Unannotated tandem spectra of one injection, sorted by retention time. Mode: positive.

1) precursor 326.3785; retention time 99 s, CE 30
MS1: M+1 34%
{326.3788[1000],186.2222[36]}

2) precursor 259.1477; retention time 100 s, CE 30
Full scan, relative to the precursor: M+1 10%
{91.7411[832],74.7478[1000],61.7084[915],56.0875[849],53.3161[830]}

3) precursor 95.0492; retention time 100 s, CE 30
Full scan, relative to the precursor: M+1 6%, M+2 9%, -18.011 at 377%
{95.0491[1000],67.0543[237]}

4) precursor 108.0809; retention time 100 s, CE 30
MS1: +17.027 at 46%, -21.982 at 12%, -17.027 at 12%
{108.0810[1000],105.5665[13],75.3489[11],72.6036[12],62.5598[10]}

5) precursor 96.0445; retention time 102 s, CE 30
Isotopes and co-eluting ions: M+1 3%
{96.0446[1000],68.0497[33]}

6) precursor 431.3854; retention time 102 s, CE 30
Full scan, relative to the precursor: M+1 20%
{425.5052[439],338.9949[474],304.1835[476],199.0775[1000],141.0154[476],107.0854[484],97.1016[547],95.0855[800],83.0858[637],81.0700[834]}

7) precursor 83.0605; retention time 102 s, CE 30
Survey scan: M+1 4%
{83.0605[1000],56.0498[25]}

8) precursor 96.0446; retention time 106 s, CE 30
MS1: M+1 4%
{96.0445[1000],68.0496[21]}

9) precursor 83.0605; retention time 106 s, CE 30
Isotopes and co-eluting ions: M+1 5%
{83.0605[1000],56.0498[23]}

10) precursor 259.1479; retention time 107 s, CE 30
{242.9316[768],202.1203[1000],191.6792[618],96.2477[609],95.0954[615],83.7424[744],59.2434[736]}

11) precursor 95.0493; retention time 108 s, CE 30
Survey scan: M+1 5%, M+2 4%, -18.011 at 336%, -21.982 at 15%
{95.0494[1000],67.0544[211]}

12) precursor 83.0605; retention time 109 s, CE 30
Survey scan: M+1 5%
{83.0605[1000],56.0498[19]}

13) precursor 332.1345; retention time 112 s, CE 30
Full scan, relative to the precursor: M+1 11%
{168.2655[900],155.3867[932],119.5881[992],96.5555[892],91.7150[1000],62.9727[912],59.7705[861],52.7846[962],50.1148[917]}

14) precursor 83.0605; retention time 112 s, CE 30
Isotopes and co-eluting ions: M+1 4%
{83.0605[1000],56.0498[21]}

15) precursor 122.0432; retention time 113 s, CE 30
{122.0442[1000],107.0731[509],81.0700[574],79.0542[762]}

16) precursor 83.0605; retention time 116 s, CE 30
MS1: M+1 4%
{83.0605[1000],56.0499[19]}

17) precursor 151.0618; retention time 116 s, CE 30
{151.0618[1000],89.0599[341]}

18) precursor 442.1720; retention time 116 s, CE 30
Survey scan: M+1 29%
{110.5846[977],93.5975[919],80.4903[903],58.9199[1000]}

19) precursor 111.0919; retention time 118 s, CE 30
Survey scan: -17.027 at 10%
{111.0919[1000],70.0655[177]}

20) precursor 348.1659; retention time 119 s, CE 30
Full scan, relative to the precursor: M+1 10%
{307.2379[1000],292.6713[958],109.0280[992],80.3400[927],70.6009[952],51.0010[974],50.3167[917]}

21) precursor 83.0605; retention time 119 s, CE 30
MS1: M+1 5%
{83.0605[1000],56.0499[21]}

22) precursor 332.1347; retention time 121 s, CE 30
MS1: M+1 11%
{291.2844[778],98.9146[714],91.0538[1000],81.9754[849]}

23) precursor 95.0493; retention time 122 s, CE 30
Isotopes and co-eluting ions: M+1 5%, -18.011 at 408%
{95.0493[1000],67.0545[516]}

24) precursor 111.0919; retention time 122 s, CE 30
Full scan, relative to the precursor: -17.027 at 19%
{111.0918[1000],70.0654[246]}

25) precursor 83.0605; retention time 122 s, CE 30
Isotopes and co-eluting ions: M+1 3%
{83.0605[1000],56.0499[23]}

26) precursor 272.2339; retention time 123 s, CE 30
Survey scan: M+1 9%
{227.1759[1000],209.1649[111],100.1123[344],95.9009[48]}

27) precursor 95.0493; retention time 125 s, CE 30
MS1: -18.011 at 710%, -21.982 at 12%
{95.0492[1000],67.0545[203]}

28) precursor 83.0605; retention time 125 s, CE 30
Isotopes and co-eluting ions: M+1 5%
{83.0605[1000],56.0499[19]}

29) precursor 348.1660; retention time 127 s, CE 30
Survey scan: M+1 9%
{255.5300[751],233.7142[753],174.3382[789],171.1972[835],148.0773[1000],94.5339[842],91.2796[741],83.7253[757],56.3680[763],50.5912[730]}

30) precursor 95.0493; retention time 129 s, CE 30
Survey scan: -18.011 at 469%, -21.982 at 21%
{95.0491[1000],67.0544[605]}

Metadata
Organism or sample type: Homo sapiens
MS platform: Thermo Q Exactive Plus Orbitrap
Sample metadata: method: HILIC, positive mode; time: time point 1; material: jejunum lumen supernatant; factor: Time point 1
Project: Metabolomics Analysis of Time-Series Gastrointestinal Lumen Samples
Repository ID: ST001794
